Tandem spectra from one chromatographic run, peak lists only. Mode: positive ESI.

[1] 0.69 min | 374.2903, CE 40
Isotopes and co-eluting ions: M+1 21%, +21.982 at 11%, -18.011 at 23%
51.0555 85; 56.9897 92; 204.1162 92; 362.1334 100

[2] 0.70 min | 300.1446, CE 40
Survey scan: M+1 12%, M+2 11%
89.0604 5; 93.0581 8; 106.0658 41; 282.1335 3; 300.1453 100

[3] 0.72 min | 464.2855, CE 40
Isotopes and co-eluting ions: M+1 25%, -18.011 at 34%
106.1840 54; 113.0605 62; 120.8081 63; 148.7844 54; 165.5790 52
236.3303 55; 301.8022 100

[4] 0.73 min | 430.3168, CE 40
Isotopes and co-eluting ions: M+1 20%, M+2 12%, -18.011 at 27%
88.1134 100; 102.1281 69; 135.0827 57; 224.9609 48; 301.7893 83
349.9783 53; 350.9580 52

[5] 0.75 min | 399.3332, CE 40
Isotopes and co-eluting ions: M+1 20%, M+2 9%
59.0614 100

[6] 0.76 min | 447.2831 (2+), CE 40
87.0452 9; 89.0607 29; 105.0705 100; 112.7790 7; 121.0653 34
133.0867 17; 147.0814 11; 181.5212 7; 184.5347 7; 191.6304 8
205.7083 8; 256.9181 7; 301.7979 17

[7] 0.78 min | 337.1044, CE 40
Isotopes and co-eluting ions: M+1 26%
67.0553 7; 123.0993 6; 172.7853 7; 292.1308 7; 301.7784 14
307.1807 7; 337.1059 100

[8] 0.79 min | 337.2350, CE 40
87.8684 9; 301.8032 21; 337.2350 100

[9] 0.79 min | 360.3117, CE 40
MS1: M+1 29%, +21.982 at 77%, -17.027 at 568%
60.1341 73; 79.6648 76; 92.4897 73; 127.2041 67; 128.3347 69
301.1394 75; 301.8000 100

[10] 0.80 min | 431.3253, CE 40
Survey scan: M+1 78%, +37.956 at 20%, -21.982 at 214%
106.5111 15; 108.6324 19; 134.4147 16; 137.9227 16; 261.6197 16
301.7996 22; 322.6209 17; 431.3259 100

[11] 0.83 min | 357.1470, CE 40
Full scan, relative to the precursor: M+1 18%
83.0109 7; 90.9777 14; 92.0012 7; 301.7993 10; 357.1483 100

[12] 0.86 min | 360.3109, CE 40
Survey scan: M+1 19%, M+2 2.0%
119.1370 48; 143.1066 59; 292.2528 60; 292.9496 58; 301.7903 100

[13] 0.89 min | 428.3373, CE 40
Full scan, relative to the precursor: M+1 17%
88.1131 100; 90.0641 53; 95.9932 49; 125.9499 61; 301.7802 72
357.6859 65; 389.8111 54

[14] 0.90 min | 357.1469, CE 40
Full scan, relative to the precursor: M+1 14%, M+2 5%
52.5469 4; 184.5817 5; 216.0404 4; 301.8018 8; 357.1481 100

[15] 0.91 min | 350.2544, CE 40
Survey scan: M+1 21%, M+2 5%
56.0505 25; 105.0739 91; 107.0530 18; 115.0949 26; 133.1046 87
171.1204 100; 218.1572 21; 350.2561 49

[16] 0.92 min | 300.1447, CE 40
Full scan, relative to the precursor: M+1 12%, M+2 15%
93.0579 7; 99.0331 2; 106.0658 44; 282.1354 3; 300.1450 100

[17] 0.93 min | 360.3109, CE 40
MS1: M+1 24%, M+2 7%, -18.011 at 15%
137.1142 56; 146.1059 56; 246.1534 55; 301.7996 100; 354.6625 58

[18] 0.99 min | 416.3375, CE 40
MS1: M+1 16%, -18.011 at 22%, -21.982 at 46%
131.6903 57; 277.5601 57; 301.7827 100

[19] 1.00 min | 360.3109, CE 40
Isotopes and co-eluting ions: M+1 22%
55.6423 55; 61.3369 58; 67.7200 53; 96.1656 54; 198.4041 60
288.3389 66; 294.4907 80; 301.8026 100

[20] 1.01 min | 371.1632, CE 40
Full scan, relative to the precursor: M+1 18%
53.7843 10; 136.7681 8; 158.1708 8; 265.5364 9; 301.8022 13
371.1636 100

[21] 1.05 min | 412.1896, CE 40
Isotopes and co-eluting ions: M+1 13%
57.9406 13; 59.9317 11; 113.0604 15; 121.1001 12; 160.0453 11
191.1885 19; 301.8055 14; 371.1634 100

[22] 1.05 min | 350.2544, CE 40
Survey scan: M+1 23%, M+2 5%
56.0505 16; 105.0740 68; 121.9056 15; 128.0898 15; 133.1049 92
135.0840 22; 151.0967 20; 156.1214 23; 171.1201 100; 256.9189 15
301.7874 19; 350.2552 28

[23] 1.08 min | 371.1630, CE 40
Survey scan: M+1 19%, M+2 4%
68.4864 5; 77.5431 5; 149.2233 5; 154.5014 5; 155.8560 5
183.2549 5; 301.7956 10; 371.1631 100

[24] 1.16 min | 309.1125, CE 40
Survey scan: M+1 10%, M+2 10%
57.0709 100; 59.0501 29; 88.0225 57; 89.0208 9; 107.9671 10
119.9939 15; 156.1386 63; 172.1167 12; 301.8034 23

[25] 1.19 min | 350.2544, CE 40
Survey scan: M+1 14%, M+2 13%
105.0740 85; 107.0538 22; 109.0324 14; 110.9297 17; 115.0952 21
116.0322 14; 133.1044 87; 143.0890 27; 165.8127 15; 171.1200 100
301.7937 19; 350.2538 45

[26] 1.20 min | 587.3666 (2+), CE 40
89.0606 30; 96.8627 16; 105.0707 100; 133.0860 21; 147.0803 18
155.2769 16; 215.3389 19; 301.7983 58; 332.4956 15; 482.5727 16
862.6180 19; 1131.6555 20

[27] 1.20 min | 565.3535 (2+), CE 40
85.3087 14; 89.0608 21; 89.9412 13; 105.0705 100; 235.0286 14
301.7848 24; 375.2027 19; 611.1074 18; 771.1178 16

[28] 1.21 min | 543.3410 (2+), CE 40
79.0555 6; 89.0609 20; 105.0706 100; 106.0742 6; 116.0092 6
121.0654 9; 133.0865 10; 147.0812 16; 177.1117 8; 214.4511 7
225.1308 6; 230.6543 6; 234.9814 7; 301.7980 8; 348.6115 6
357.2187 7; 387.7055 6; 430.3602 6; 578.1393 7; 646.4754 6

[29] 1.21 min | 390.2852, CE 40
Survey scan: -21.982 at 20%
53.9143 60; 94.0805 60; 127.0633 57; 243.7612 62; 301.7789 100
318.1013 60; 349.0087 62

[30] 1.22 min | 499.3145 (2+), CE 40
73.0295 5; 89.0606 24; 105.0705 100; 106.0742 6; 121.0653 7
133.0868 12; 147.0816 10; 225.1278 6; 301.7763 4; 496.7144 4

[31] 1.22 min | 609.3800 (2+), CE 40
89.0605 29; 105.0705 100; 133.0855 16; 215.5299 12; 272.9688 14
291.7174 11; 301.7758 27; 301.8153 22; 325.0407 13; 337.9521 14
339.0920 11; 513.2007 13; 572.4662 12; 586.9109 13; 620.0167 13
947.8837 13

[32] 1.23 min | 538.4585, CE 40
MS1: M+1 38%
55.0554 15; 69.0709 13; 83.0867 23; 86.0254 9; 100.1130 29
180.1759 17; 197.2021 57; 198.1856 99; 216.1960 15; 301.7982 53
377.3553 9; 407.3598 9; 413.3756 100; 421.3453 13; 439.3521 10
538.4579 53

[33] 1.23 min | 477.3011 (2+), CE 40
87.0449 7; 89.0605 25; 105.0705 100; 121.0654 6; 133.0870 9
147.0813 15; 832.4979 5

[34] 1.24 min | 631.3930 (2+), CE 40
87.0447 7; 89.0602 18; 103.0550 6; 105.0705 100; 133.0859 11
176.8891 6; 199.8339 6; 301.8007 37; 328.8133 6; 364.6626 6

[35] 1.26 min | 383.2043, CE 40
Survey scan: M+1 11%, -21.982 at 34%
162.2049 7; 298.0183 6; 301.8037 40; 326.1837 7; 383.2045 100

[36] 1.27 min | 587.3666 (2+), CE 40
89.0605 13; 105.0705 100; 133.0874 7; 156.6131 6; 170.8338 7
225.1283 7; 277.9474 6; 301.8086 16

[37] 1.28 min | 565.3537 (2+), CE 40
87.0449 4; 89.0608 17; 103.0549 5; 105.0706 100; 121.0658 5
133.0869 10; 301.7905 16; 352.8215 5; 357.4736 4; 404.5099 5
497.7450 6; 567.9916 4; 593.2147 4; 1008.6085 7; 1033.3536 5

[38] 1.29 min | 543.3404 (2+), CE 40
87.0450 4; 89.0609 11; 102.1287 5; 103.0552 5; 105.0706 100
121.0656 5; 133.0869 8; 225.1281 4

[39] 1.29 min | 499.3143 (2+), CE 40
89.0605 12; 105.0705 100; 133.0865 7; 301.8037 5

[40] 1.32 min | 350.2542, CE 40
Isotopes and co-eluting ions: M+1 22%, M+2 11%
56.0508 22; 105.0738 89; 109.0324 13; 115.0938 15; 133.1046 76
135.0840 15; 143.0901 14; 151.0959 16; 171.1200 100; 218.1580 18
301.7852 19; 350.2559 27

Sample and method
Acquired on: Thermo Q Exactive HF hybrid Orbitrap
Run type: blank
Title: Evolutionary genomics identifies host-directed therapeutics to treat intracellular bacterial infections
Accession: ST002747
